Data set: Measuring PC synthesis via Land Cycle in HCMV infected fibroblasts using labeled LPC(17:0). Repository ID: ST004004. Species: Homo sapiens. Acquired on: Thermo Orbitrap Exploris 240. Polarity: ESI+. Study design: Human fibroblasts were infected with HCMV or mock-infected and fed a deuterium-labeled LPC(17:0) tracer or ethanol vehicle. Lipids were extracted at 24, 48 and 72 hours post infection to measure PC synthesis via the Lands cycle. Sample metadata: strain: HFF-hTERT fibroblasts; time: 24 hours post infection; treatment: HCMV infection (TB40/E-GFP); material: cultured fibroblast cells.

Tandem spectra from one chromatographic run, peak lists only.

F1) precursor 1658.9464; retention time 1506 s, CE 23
dominant, 30-100%: [164.160 202.059 246.236 258.293 1136.663 1310.533]

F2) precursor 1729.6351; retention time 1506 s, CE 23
dominant, 30-100%: [196.724 357.334 571.862 586.578 795.216 847.724 1122.935]

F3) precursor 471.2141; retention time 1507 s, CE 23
dominant, 30-100%: [471.213]
intermediate, 5-30%: [58.902 63.969 93.997 329.234 383.143 412.868 419.822]

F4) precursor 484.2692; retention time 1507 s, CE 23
dominant, 30-100%: [83.954 87.886 140.956 180.126 358.427 484.275]

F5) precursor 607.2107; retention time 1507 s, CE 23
dominant, 30-100%: [123.920 195.947 309.819 378.821 493.419 574.751]

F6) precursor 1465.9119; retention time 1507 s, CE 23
dominant, 30-100%: [273.101 346.983 356.997 593.535 766.790]

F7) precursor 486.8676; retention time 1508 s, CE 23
dominant, 30-100%: [65.139 69.197 76.782 108.965 131.935 159.022 207.514]

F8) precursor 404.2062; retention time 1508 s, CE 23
dominant, 30-100%: [53.902 66.930 88.978 152.829 181.155 198.782 215.993]

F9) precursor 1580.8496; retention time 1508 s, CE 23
dominant, 30-100%: [202.089 267.046 327.835 333.989 488.045 999.683 1269.162 1497.686 1516.926]

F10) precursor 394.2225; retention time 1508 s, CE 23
dominant, 30-100%: [67.017 101.944 179.985 210.248 335.385 341.012]

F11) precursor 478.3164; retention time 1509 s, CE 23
dominant, 30-100%: [77.979 95.038 101.071 150.845 155.078]

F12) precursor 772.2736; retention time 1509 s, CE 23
dominant, 30-100%: [89.903 202.089 218.181 225.879 369.123]
